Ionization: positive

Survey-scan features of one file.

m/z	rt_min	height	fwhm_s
114.092	15.69	7.4e5	33
146.165	15.69	7.2e4	236
128.837	15.69	4.8e4	17
174.112	15.69	3.3e4	45
261.130	15.69	2.4e4	15
536.164	15.69	2.4e4	17
255.158	15.69	2.3e4	33
256.175	15.69	2.1e4	15
124.087	15.73	2.4e5	51
122.006	15.73	2.9e4	29
114.111	15.73	2.8e4	19
198.711	15.73	2.7e4	55
288.180	15.73	2.5e4	13
91.055	15.73	2.5e4	21
191.164	15.73	2.4e4	13
74.097	15.76	7.7e5	39
112.087	15.76	4.2e5	35
102.067	15.76	2.9e4	22
194.997	15.76	2.7e4	12
120.972	15.76	2.6e4	11
139.086	15.76	2.5e4	13
139.988	15.76	1.8e4	10
137.065	15.76	1.7e4	8
119.084	15.76	1.7e4	15
84.912	15.80	6.7e5	12
86.909	15.80	3.1e5	13
125.938	15.80	8.7e4	16
190.875	15.80	5.9e4	11
124.904	15.80	5.2e4	8
127.935	15.80	3.1e4	10
214.144	15.80	2.6e4	10
255.206	15.80	2.0e4	13
184.920	15.83	4.5e5	8
250.891	15.83	1.8e5	6
290.884	15.83	1.1e5	6
143.039	15.83	3.4e4	17
96.064	15.83	2.0e4	13
144.982	15.86	5.9e5	19
146.925	15.86	2.6e5	10
266.865	15.86	2.1e5	8
246.170	15.86	2.6e4	20
200.894	15.90	4.9e5	10
282.839	15.90	4.7e5	8
122.946	15.90	4.7e5	12
80.954	15.90	1.3e5	12
344.839	15.90	8.2e4	10
202.892	15.90	7.3e4	8
140.878	15.90	6.1e4	10
173.081	15.90	3.6e4	16
124.944	15.90	3.6e4	18
260.857	15.93	3.2e5	14
218.866	15.93	2.9e5	12
322.857	15.93	1.7e5	12
338.806	15.93	1.1e5	8
262.855	15.93	7.3e4	14
524.768	15.93	5.8e4	20
222.823	15.93	5.5e4	10
164.898	15.93	5.3e4	14
174.896	15.93	4.6e4	29
324.856	15.93	4.3e4	16
137.980	15.93	2.4e4	35
300.811	15.96	3.9e5	12
354.779	15.96	3.3e5	11
360.813	15.96	3.2e5	14
622.726	15.96	2.9e5	14
460.769	15.96	2.4e5	16
522.770	15.96	2.2e5	11
398.769	15.96	2.0e5	16
436.725	15.96	1.5e5	14
422.813	15.96	1.3e5	18
362.811	15.96	1.3e5	12
356.777	15.96	1.2e5	11
560.725	15.96	1.1e5	11
400.767	15.96	8.8e4	9
462.767	15.96	8.5e4	11
760.637	15.96	8.4e4	9
351.099	15.96	8.3e4	24
822.638	15.96	8.3e4	8
662.680	15.96	7.2e4	16
498.725	15.96	6.7e4	14
492.691	15.96	6.4e4	16
438.723	15.96	6.0e4	16
152.107	15.96	5.9e4	31
194.877	15.96	3.8e4	20
168.138	15.96	3.8e4	29
171.101	15.96	3.6e4	12
103.955	15.96	3.0e4	69
124.087	15.99	2.0e5	16
660.682	15.99	1.5e5	9
624.725	15.99	1.3e5	14
177.065	15.99	8.7e4	18
176.888	15.99	7.4e4	22
724.680	15.99	7.3e4	9
96.934	15.99	7.2e4	18
762.636	15.99	5.5e4	14
824.636	15.99	5.4e4	11
424.811	15.99	4.8e4	16
176.857	15.99	4.2e4	20
152.920	15.99	3.9e4	26
176.901	15.99	3.7e4	20
